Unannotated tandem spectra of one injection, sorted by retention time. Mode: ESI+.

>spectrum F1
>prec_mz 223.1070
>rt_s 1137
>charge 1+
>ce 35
n	m/e	rel. int.
1	204.9419	100
2	177.0046	47
3	186.9508	39
4	169.0582	7
5	96.8557	7
6	192.8271	6
7	159.0318	5
8	127.0376	4
9	166.9370	4
10	145.0113	3

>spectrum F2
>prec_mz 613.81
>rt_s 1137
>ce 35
n	m/e	rel. int.
1	484.1973	100
2	355.0934	42
3	595.2350	34
4	596.3130	13
5	431.9539	12
6	356.2612	6
7	466.4691	5
8	433.1035	5
9	485.2275	4
10	577.2957	4
11	231.1239	3
12	581.8903	3

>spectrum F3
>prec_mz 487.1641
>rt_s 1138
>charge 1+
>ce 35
n	m/e	rel. int.
1	469.0971	100
2	306.0938	53
3	397.1732	51
4	478.4373	38
5	325.1504	36
6	336.3804	30
7	468.2985	27
8	304.8493	26
9	427.3528	24
10	470.3495	21
11	181.9600	21
12	456.3563	19
13	349.1145	18
14	182.9967	17
15	341.1202	13
16	288.0891	12
17	440.8240	12
18	307.0162	12

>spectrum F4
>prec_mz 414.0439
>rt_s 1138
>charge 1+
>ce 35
n	m/e	rel. int.
1	324.0803	100
2	396.0374	23
3	294.1302	14
4	395.3492	8

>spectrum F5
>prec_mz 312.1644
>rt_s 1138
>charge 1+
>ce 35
n	m/e	rel. int.
1	198.1853	100
2	132.0092	53
3	294.1995	50
4	280.0590	8
5	263.9673	7
6	284.1146	6
7	253.2041	5
8	303.1573	5
9	234.7377	4
10	266.1826	3

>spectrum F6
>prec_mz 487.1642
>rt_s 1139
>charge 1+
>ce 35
n	m/e	rel. int.
1	397.1573	100
2	306.2342	99
3	468.8021	99
4	324.6820	99
5	325.3312	79
6	182.0297	71
7	469.4977	45
8	183.2021	44
9	252.2531	43
10	287.0394	24
11	164.9284	23
12	307.1333	21
13	270.0130	20
14	451.1872	19
15	379.0076	16
16	271.0228	16
17	422.3616	13
18	396.3356	12

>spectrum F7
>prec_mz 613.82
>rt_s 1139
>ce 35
n	m/e	rel. int.
1	484.2731	100
2	355.2576	38
3	596.2346	20
4	578.1365	10
5	356.0909	10
6	488.0704	8
7	595.2087	8
8	540.9689	6
9	432.1219	6
10	485.2938	5
11	409.4137	5

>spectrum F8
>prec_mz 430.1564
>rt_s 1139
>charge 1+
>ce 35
n	m/e	rel. int.
1	298.1212	100

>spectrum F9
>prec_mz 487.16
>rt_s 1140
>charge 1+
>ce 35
n	m/e	rel. int.
1	182.0387	100
2	397.0719	95
3	306.1497	84
4	469.1213	81
5	325.1238	79
6	324.3909	50
7	288.1396	41
8	468.1009	40
9	367.3659	32
10	288.8195	31
11	450.2767	27
12	366.2512	25
13	183.1188	24
14	451.1353	23
15	305.0291	22
16	165.1015	19
17	277.1319	19
18	351.7389	16

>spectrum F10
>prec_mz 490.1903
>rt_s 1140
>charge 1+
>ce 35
n	m/e	rel. int.
1	472.1772	100
2	182.0764	21
3	310.1351	8
4	454.2597	4
5	166.1467	3
6	360.1762	3

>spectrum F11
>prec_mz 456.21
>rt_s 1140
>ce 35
n	m/e	rel. int.
1	438.2675	100
2	276.1476	8
3	420.2419	7
4	366.0956	4

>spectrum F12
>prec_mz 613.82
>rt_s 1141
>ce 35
n	m/e	rel. int.
1	484.2046	100
2	355.0879	68
3	595.1973	54
4	596.5706	20
5	600.2422	19
6	559.3329	16
7	433.2218	15
8	523.1677	15
9	538.3941	14
10	541.6059	14
11	485.2740	13
12	553.1392	10
13	577.4742	9
14	336.9498	8
15	567.5158	7
16	530.3543	6
17	493.1996	6
18	491.2043	5

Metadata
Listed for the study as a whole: food metagenome, blank sample
MS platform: LTQ-FT (Thermo Fisher Scientific)
Run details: food: Honey; organism: food metagenome
Project: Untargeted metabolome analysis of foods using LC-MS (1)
